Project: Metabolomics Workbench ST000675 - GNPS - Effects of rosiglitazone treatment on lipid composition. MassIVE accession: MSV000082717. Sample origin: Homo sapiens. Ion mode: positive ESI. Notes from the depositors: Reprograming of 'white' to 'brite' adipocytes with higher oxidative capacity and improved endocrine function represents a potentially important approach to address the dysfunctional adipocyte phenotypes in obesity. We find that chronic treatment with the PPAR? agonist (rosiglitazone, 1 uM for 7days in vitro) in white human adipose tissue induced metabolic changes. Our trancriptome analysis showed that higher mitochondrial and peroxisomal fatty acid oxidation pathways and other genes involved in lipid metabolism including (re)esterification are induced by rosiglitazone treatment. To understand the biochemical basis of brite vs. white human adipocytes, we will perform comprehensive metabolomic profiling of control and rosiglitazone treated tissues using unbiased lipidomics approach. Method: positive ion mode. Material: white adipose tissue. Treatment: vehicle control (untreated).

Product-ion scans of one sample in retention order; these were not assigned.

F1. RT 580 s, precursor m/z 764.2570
465.395 | 57
467.414 | 72
491.406 | 100
493.428 | 23
519.434 | 42
523.456 | 11
547.471 | 41
549.487 | 26
575.495 | 56
577.516 | 74

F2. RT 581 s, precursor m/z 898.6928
598.495 | 21
599.495 | 44
600.499 | 62
601.508 | 75
602.510 | 34
603.518 | 15
615.503 | 10
616.506 | 13
881.731 | 100
881.803 | 9

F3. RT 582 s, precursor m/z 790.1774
491.408 | 28
493.423 | 100
495.436 | 32
517.410 | 29
517.437 | 77
519.456 | 37
545.462 | 48
575.496 | 82
603.544 | 32
772.759 | 75

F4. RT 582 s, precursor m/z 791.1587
491.411 | 52
493.424 | 98
495.441 | 38
517.426 | 100
519.442 | 39
545.455 | 40
547.465 | 29
573.486 | 54
575.502 | 68
601.520 | 32

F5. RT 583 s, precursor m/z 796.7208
496.440 | 9
497.445 | 9
498.452 | 7
521.448 | 8
522.454 | 12
523.459 | 11
550.483 | 8
578.515 | 10
579.516 | 8
796.722 | 100

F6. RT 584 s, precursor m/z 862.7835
88.114 | 21
549.484 | 4
551.503 | 8
575.504 | 13
577.520 | 12
589.484 | 3
603.534 | 47
605.548 | 3
845.723 | 5
862.775 | 100

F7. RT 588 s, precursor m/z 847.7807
547.466 | 36
548.473 | 76
549.479 | 100
550.484 | 81
574.490 | 43
575.493 | 62
576.499 | 49
601.508 | 42
602.515 | 46
830.722 | 64

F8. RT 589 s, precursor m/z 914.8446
88.114 | 58
339.290 | 3
577.518 | 5
599.500 | 3
601.520 | 18
603.532 | 100
615.496 | 13
617.514 | 6
879.747 | 6
897.753 | 26

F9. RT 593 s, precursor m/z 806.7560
507.441 | 68
509.457 | 89
521.457 | 43
533.457 | 52
535.473 | 79
547.472 | 100
561.489 | 74
563.503 | 31
575.504 | 29
589.519 | 28

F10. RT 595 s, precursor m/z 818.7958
519.441 | 71
521.456 | 100
523.472 | 16
545.456 | 56
547.472 | 76
573.487 | 52
575.504 | 49
601.519 | 58
603.534 | 7
801.696 | 22

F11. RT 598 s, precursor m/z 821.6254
521.458 | 48
522.462 | 73
523.474 | 35
524.477 | 51
547.474 | 56
548.477 | 100
549.490 | 41
550.493 | 70
575.505 | 36
576.508 | 78

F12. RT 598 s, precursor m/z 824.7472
523.464 | 8
524.471 | 13
525.472 | 13
526.484 | 8
549.477 | 11
550.487 | 17
551.490 | 13
552.500 | 8
579.513 | 9
824.751 | 100

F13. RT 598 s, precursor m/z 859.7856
560.476 | 19
561.486 | 55
562.491 | 100
564.510 | 16
573.492 | 12
574.488 | 25
588.505 | 25
599.506 | 23
600.508 | 52
842.725 | 49

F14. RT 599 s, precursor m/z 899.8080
577.514 | 5
598.492 | 9
599.500 | 36
600.505 | 72
601.513 | 85
602.519 | 100
603.526 | 18
604.530 | 17
881.751 | 6
882.749 | 84

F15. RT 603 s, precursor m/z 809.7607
509.455 | 44
510.462 | 76
535.470 | 44
536.477 | 97
537.489 | 27
538.493 | 49
549.487 | 46
550.491 | 100
563.503 | 36
564.506 | 85

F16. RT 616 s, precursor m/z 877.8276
576.507 | 51
577.511 | 100
578.516 | 97
579.525 | 56
580.529 | 39
602.522 | 31
603.526 | 67
604.529 | 64
605.542 | 17
860.766 | 22

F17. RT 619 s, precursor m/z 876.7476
575.501 | 27
576.506 | 84
577.510 | 100
578.521 | 55
579.524 | 56
601.518 | 17
602.521 | 61
603.525 | 75
605.539 | 17
859.762 | 20

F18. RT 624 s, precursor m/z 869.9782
573.471 | 100

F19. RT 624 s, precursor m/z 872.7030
263.238 | 3
573.488 | 35
575.503 | 100
577.518 | 11
599.503 | 65
601.519 | 24
837.734 | 3
855.743 | 31

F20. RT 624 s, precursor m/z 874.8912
263.239 | 6
573.489 | 5
575.502 | 100
576.509 | 13
577.517 | 82
600.508 | 7
601.518 | 94
603.533 | 40
839.747 | 5
857.757 | 33

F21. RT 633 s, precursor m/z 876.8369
575.502 | 9
576.506 | 20
577.516 | 100
578.522 | 13
579.525 | 15
601.518 | 4
602.522 | 15
603.532 | 72
605.543 | 6
859.769 | 7

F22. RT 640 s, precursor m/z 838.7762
537.486 | 8
538.491 | 11
539.493 | 11
551.498 | 7
563.502 | 4
564.508 | 14
565.512 | 29
578.521 | 8
579.525 | 12
838.774 | 100

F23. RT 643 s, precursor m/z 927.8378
578.522 | 27
600.502 | 21
602.520 | 31
604.536 | 35
627.530 | 49
628.536 | 100
629.548 | 29
630.551 | 58
654.551 | 25
910.788 | 86

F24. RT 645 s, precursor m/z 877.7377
575.504 | 3
576.505 | 5
577.518 | 60
578.521 | 100
580.539 | 2
603.533 | 34
604.537 | 67
860.771 | 5

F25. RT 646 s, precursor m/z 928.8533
578.521 | 3
599.498 | 4
601.518 | 52
603.530 | 23
627.532 | 7
629.548 | 100
631.567 | 50
655.557 | 4
893.801 | 3
911.798 | 23

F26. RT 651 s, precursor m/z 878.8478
551.503 | 3
576.505 | 4
577.518 | 93
578.523 | 22
579.532 | 89
580.538 | 3
603.535 | 4
604.537 | 15
605.548 | 100
861.786 | 3

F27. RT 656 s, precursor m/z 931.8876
601.518 | 17
602.521 | 31
603.534 | 29
604.537 | 53
630.552 | 19
631.565 | 53
632.568 | 100
633.582 | 17
634.584 | 36
914.822 | 15

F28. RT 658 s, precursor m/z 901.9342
339.288 | 2
599.502 | 3
600.504 | 5
601.519 | 47
602.522 | 100
603.531 | 30
604.536 | 55
619.564 | 4
866.758 | 2
884.777 | 21

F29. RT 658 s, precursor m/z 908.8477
578.518 | 5
579.523 | 6
605.546 | 12
606.552 | 36
607.556 | 44
608.566 | 20
609.569 | 19
634.581 | 6
635.586 | 7
908.849 | 100

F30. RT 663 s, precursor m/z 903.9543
601.516 | 7
602.521 | 16
603.533 | 53
604.537 | 100
605.547 | 7
606.551 | 14
630.552 | 2
886.793 | 8

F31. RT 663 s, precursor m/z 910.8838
580.530 | 22
581.535 | 17
606.555 | 22
607.553 | 76
608.561 | 100
609.564 | 88
610.572 | 49
611.578 | 27
635.584 | 15
636.589 | 24

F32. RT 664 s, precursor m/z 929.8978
601.517 | 27
602.521 | 55
603.530 | 9
604.538 | 27
628.540 | 14
629.547 | 52
630.551 | 100
631.565 | 42
632.564 | 65
912.817 | 41

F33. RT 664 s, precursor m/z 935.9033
604.535 | 30
605.539 | 57
606.545 | 51
607.555 | 20
608.557 | 16
632.567 | 13
633.572 | 42
634.581 | 73
635.587 | 100
636.591 | 87

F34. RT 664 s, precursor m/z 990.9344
88.114 | 11
102.129 | 14
625.507 | 2
645.622 | 5
651.531 | 2
653.544 | 1
688.610 | 1
691.645 | 2
973.882 | 3
990.932 | 100

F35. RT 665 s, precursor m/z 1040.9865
522.514 | 3
756.709 | 2
758.736 | 11
760.750 | 9
776.738 | 3
778.758 | 2
784.750 | 22
786.771 | 9
1023.902 | 5
1040.975 | 100

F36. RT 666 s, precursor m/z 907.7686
577.519 | 14
578.522 | 23
605.548 | 55
606.552 | 100
607.564 | 38
608.568 | 59
633.579 | 14
634.581 | 27
907.760 | 4

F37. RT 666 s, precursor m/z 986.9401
599.502 | 14
600.505 | 38
601.514 | 55
602.522 | 20
603.529 | 26
686.616 | 28
687.624 | 82
688.632 | 66
689.635 | 100
969.873 | 60

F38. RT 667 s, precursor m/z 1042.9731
88.113 | 5
102.130 | 3
504.517 | 1
522.523 | 3
540.535 | 2
760.752 | 12
786.765 | 15
804.782 | 3
1025.900 | 1
1042.977 | 100

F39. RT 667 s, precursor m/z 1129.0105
573.486 | 22
575.502 | 22
577.518 | 25
599.503 | 18
601.517 | 14
603.533 | 9
829.725 | 14
855.742 | 71
857.758 | 6
1129.007 | 100

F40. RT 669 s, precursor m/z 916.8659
589.554 | 10
601.516 | 10
603.528 | 12
617.583 | 94
619.600 | 72
643.599 | 30
645.616 | 51
671.631 | 18
899.838 | 28
916.859 | 100

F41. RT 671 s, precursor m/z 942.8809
573.490 | 6
575.499 | 5
601.519 | 6
635.590 | 4
643.601 | 31
645.616 | 58
669.614 | 16
671.631 | 36
925.852 | 28
942.873 | 100

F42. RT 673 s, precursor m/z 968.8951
599.499 | 12
601.511 | 9
603.539 | 5
645.610 | 5
669.616 | 45
671.630 | 100
673.645 | 9
695.627 | 6
697.643 | 11
951.871 | 47

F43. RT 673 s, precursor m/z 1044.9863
102.128 | 13
505.517 | 2
760.742 | 3
761.753 | 6
762.755 | 7
780.768 | 2
787.766 | 6
788.773 | 10
1027.911 | 2
1044.992 | 100

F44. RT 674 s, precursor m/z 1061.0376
116.145 | 6
561.518 | 4
563.537 | 6
759.737 | 3
760.756 | 4
761.760 | 14
786.773 | 4
787.768 | 16
803.698 | 4
1044.006 | 100

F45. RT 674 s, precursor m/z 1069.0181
504.512 | 3
522.521 | 4
784.753 | 5
786.766 | 62
788.785 | 2
804.778 | 6
812.776 | 12
814.799 | 5
830.792 | 2
1069.018 | 100

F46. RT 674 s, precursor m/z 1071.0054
102.129 | 31
523.526 | 9
786.757 | 28
787.768 | 54
788.770 | 100
790.781 | 5
806.775 | 11
813.789 | 7
814.788 | 17
816.799 | 6

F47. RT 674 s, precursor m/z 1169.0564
577.515 | 23
587.504 | 17
599.501 | 19
601.516 | 32
603.528 | 19
615.537 | 18
869.755 | 100
871.774 | 18
881.759 | 19
895.776 | 54

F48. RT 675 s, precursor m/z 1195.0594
575.509 | 3
601.517 | 7
603.529 | 8
613.518 | 6
615.532 | 4
617.547 | 3
895.772 | 28
897.787 | 12
921.807 | 4
1195.052 | 100

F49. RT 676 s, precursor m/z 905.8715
577.518 | 4
578.520 | 7
603.533 | 32
604.535 | 64
605.547 | 58
606.551 | 100
608.565 | 7
631.564 | 4
632.566 | 10
888.805 | 5

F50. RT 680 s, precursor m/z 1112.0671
782.728 | 15
810.768 | 8
812.785 | 46
814.799 | 44
838.802 | 34
840.811 | 50
866.834 | 26
868.852 | 12
1095.033 | 100
1112.059 | 17

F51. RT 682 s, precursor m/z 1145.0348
575.507 | 5
577.517 | 16
589.515 | 11
591.535 | 8
601.516 | 12
603.534 | 5
615.536 | 12
857.757 | 5
871.765 | 27
1145.035 | 100

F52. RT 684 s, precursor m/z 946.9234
88.114 | 64
646.620 | 54
647.618 | 100
648.633 | 65
649.637 | 73
672.634 | 29
673.635 | 47
674.650 | 26
675.653 | 38
929.875 | 44

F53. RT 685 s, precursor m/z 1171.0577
577.520 | 7
589.520 | 5
591.535 | 8
601.513 | 9
603.535 | 8
615.533 | 13
871.775 | 10
883.774 | 5
897.784 | 16
1171.050 | 100

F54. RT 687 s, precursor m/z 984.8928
102.127 | 2
599.513 | 3
601.524 | 6
657.586 | 4
685.613 | 11
687.629 | 10
687.658 | 2
711.641 | 5
967.850 | 5
984.884 | 100

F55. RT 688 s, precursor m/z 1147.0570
577.519 | 23
591.532 | 22
603.532 | 9
605.549 | 5
617.544 | 6
845.759 | 4
847.774 | 8
873.789 | 17
1130.026 | 8
1147.054 | 100

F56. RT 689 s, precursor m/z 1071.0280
550.555 | 2
786.764 | 11
788.780 | 15
806.777 | 2
814.801 | 22
816.820 | 3
832.801 | 2
834.839 | 2
842.819 | 6
1071.022 | 100

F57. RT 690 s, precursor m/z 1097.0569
756.722 | 4
784.749 | 4
786.762 | 4
812.786 | 8
814.796 | 43
816.814 | 6
840.811 | 38
842.829 | 25
868.843 | 12
1097.045 | 100

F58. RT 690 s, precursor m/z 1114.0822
264.266 | 3
756.715 | 6
784.749 | 4
812.787 | 8
814.798 | 40
816.810 | 6
840.812 | 42
842.831 | 26
868.843 | 14
1097.053 | 100

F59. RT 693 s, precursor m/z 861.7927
561.487 | 47
562.491 | 93
563.503 | 57
564.507 | 100
575.502 | 33
576.507 | 60
588.507 | 48
590.522 | 32
602.521 | 69
844.746 | 31

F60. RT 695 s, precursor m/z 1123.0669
262.254 | 8
612.610 | 10
782.735 | 14
838.802 | 8
840.812 | 65
842.832 | 32
866.829 | 49
868.845 | 59
894.859 | 14
1123.056 | 100

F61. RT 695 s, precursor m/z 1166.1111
262.253 | 8
612.608 | 13
780.719 | 10
808.754 | 7
864.813 | 10
866.830 | 99
868.845 | 100
892.845 | 50
894.861 | 68
1149.085 | 84

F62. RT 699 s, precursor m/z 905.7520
578.521 | 7
603.533 | 35
604.538 | 67
605.549 | 61
606.553 | 100
608.567 | 5
631.563 | 4
632.569 | 11
888.810 | 5
905.741 | 4

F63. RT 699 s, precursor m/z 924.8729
369.352 | 37
577.514 | 36
601.517 | 27
603.534 | 48
625.520 | 56
625.591 | 100
627.534 | 49
651.530 | 25
651.606 | 78
907.771 | 63

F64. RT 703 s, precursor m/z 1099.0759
578.583 | 3
588.608 | 2
786.767 | 4
814.799 | 6
816.813 | 19
842.824 | 40
844.855 | 6
860.834 | 3
870.870 | 9
1099.067 | 100

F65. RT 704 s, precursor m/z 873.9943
573.485 | 19
574.489 | 40
575.502 | 54
576.505 | 100
578.519 | 12
599.501 | 28
600.505 | 61
601.517 | 11
602.521 | 31
856.744 | 46

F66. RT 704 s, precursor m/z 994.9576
578.515 | 5
580.528 | 5
608.557 | 8
691.663 | 11
693.661 | 12
694.671 | 11
695.669 | 6
720.684 | 8
721.696 | 5
994.954 | 100

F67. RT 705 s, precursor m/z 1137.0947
264.271 | 11
598.589 | 11
600.606 | 20
768.710 | 12
782.744 | 28
852.799 | 10
854.835 | 100
856.846 | 59
880.849 | 83
882.868 | 47

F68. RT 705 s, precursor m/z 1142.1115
586.596 | 4
756.720 | 4
784.753 | 5
840.814 | 12
842.830 | 47
844.848 | 5
868.847 | 55
870.862 | 24
896.880 | 5
1125.086 | 100

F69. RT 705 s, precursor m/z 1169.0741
603.531 | 31
867.829 | 12
868.845 | 25
869.849 | 84
871.861 | 17
894.859 | 11
895.862 | 39
897.878 | 17
1152.104 | 100
1169.074 | 61

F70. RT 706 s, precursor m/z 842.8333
264.268 | 16
545.456 | 7
547.467 | 5
571.475 | 3
586.590 | 15
597.488 | 2
599.504 | 4
614.620 | 4
825.691 | 5
842.829 | 100

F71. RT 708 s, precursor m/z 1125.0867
264.269 | 7
756.721 | 8
784.756 | 10
840.814 | 15
842.830 | 60
844.845 | 10
868.846 | 78
870.859 | 35
896.877 | 9
1125.084 | 100

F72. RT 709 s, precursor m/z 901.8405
599.500 | 3
600.504 | 6
601.518 | 56
602.521 | 100
603.533 | 31
604.536 | 56
866.765 | 3
884.776 | 23

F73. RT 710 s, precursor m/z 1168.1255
264.267 | 7
612.606 | 8
614.623 | 6
782.740 | 10
866.829 | 17
868.845 | 100
870.861 | 37
894.864 | 65
896.875 | 27
1151.094 | 84

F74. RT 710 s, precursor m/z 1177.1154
262.250 | 5
264.269 | 3
612.605 | 11
614.622 | 5
808.751 | 8
810.761 | 3
892.850 | 14
894.859 | 100
896.875 | 32
1177.116 | 59

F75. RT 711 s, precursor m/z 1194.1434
262.251 | 3
612.604 | 7
614.620 | 4
808.751 | 6
810.761 | 2
892.843 | 15
894.861 | 100
896.876 | 34
1177.116 | 45
1194.143 | 7

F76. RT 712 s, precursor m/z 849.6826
549.485 | 27
550.490 | 62
551.502 | 18
552.505 | 32
575.502 | 51
576.506 | 100
577.516 | 17
578.520 | 35
603.537 | 7
604.537 | 14

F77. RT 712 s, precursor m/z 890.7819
88.114 | 3
575.499 | 4
577.517 | 12
589.516 | 13
590.518 | 6
591.533 | 100
593.543 | 9
603.531 | 52
605.550 | 6
617.548 | 15

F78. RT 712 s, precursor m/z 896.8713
264.268 | 9
575.500 | 11
597.487 | 30
599.501 | 100
601.516 | 29
614.620 | 11
623.502 | 4
861.719 | 4
879.740 | 40
896.867 | 51

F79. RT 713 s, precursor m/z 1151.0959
264.267 | 8
612.607 | 8
782.735 | 21
810.763 | 8
866.832 | 11
868.844 | 87
870.861 | 25
894.862 | 47
896.879 | 28
1151.086 | 100

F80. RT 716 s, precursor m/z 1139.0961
264.268 | 5
600.606 | 9
620.636 | 3
784.753 | 8
854.832 | 16
856.845 | 62
858.858 | 7
882.862 | 56
884.883 | 17
1139.097 | 100

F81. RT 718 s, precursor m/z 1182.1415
810.766 | 8
880.845 | 28
882.860 | 100
884.876 | 20
898.883 | 7
899.884 | 8
908.877 | 12
910.887 | 7
1165.115 | 84
1182.139 | 33

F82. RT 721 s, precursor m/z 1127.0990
606.618 | 3
786.765 | 4
842.830 | 7
844.845 | 25
862.854 | 3
870.861 | 52
872.877 | 6
888.869 | 4
898.896 | 3
1127.100 | 100

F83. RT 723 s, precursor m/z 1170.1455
264.269 | 3
614.621 | 5
784.748 | 6
868.842 | 22
870.860 | 54
872.877 | 4
896.874 | 33
898.894 | 5
1153.115 | 100
1170.134 | 11

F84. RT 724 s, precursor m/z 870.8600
264.268 | 12
571.471 | 16
573.487 | 100
575.502 | 47
597.488 | 33
599.504 | 53
614.621 | 13
835.715 | 5
853.726 | 44
870.858 | 53

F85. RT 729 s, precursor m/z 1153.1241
264.268 | 5
614.620 | 7
784.752 | 15
812.778 | 3
868.850 | 28
870.860 | 57
872.879 | 8
896.879 | 43
898.898 | 8
1153.113 | 100

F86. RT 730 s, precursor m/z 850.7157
549.486 | 7
550.489 | 4
551.501 | 54
552.506 | 2
576.505 | 6
577.517 | 100
579.527 | 4
605.548 | 4

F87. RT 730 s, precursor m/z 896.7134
264.268 | 5
337.273 | 3
549.477 | 2
575.503 | 12
597.487 | 29
599.501 | 100
601.517 | 27
614.619 | 6
623.492 | 3
879.742 | 42

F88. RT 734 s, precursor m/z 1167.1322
600.608 | 3
620.633 | 3
812.781 | 4
882.860 | 23
884.871 | 67
886.885 | 2
902.888 | 5
910.889 | 10
912.910 | 2
1167.129 | 100

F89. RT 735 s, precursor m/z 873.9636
573.487 | 17
574.489 | 41
575.501 | 53
576.505 | 100
578.521 | 10
599.501 | 27
600.504 | 64
601.517 | 14
602.519 | 32
856.744 | 43

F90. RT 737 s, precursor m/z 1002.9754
116.143 | 8
591.584 | 6
605.546 | 8
673.646 | 7
675.670 | 11
703.692 | 100
705.716 | 11
729.718 | 9
731.712 | 7
985.953 | 9

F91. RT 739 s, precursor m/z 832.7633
533.456 | 32
535.472 | 100
547.469 | 40
559.474 | 31
561.490 | 76
573.488 | 65
575.503 | 99
587.507 | 26
589.518 | 15
815.710 | 21

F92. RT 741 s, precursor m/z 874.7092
263.237 | 3
573.487 | 2
575.502 | 100
576.506 | 4
577.517 | 75
600.506 | 2
601.518 | 87
603.533 | 20
839.747 | 2
857.756 | 15

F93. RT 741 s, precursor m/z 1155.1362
616.638 | 2
634.650 | 4
652.659 | 1
786.765 | 5
870.861 | 11
872.879 | 27
890.883 | 4
898.892 | 32
916.901 | 3
1155.133 | 100

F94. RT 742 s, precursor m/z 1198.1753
614.624 | 3
812.785 | 4
896.878 | 25
898.895 | 39
916.901 | 5
924.915 | 2
1181.151 | 100
1198.169 | 12

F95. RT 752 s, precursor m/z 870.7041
261.220 | 3
549.487 | 4
571.470 | 14
573.486 | 100
575.504 | 45
597.487 | 35
599.503 | 50
601.521 | 3
835.715 | 6
853.729 | 42

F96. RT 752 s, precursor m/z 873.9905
573.487 | 21
574.491 | 40
575.503 | 54
576.507 | 100
578.522 | 11
599.504 | 28
600.507 | 62
601.519 | 15
602.522 | 32
856.746 | 45

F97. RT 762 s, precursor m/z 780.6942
481.388 | 7
481.422 | 11
507.436 | 13
509.455 | 8
521.457 | 16
523.475 | 8
535.470 | 15
563.502 | 10
745.628 | 8
780.701 | 100

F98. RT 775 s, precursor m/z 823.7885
522.456 | 3
523.470 | 29
524.474 | 49
549.485 | 49
550.490 | 100
551.501 | 11
552.503 | 23
577.517 | 19
578.520 | 46
806.730 | 2

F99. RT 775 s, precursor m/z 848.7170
547.470 | 3
549.486 | 62
551.502 | 34
575.501 | 100
577.517 | 35
603.532 | 15
831.738 | 4

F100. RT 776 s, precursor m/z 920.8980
88.114 | 100
573.484 | 5
575.505 | 18
591.531 | 5
599.499 | 9
605.549 | 10
619.562 | 14
621.572 | 14
623.501 | 9
903.740 | 10
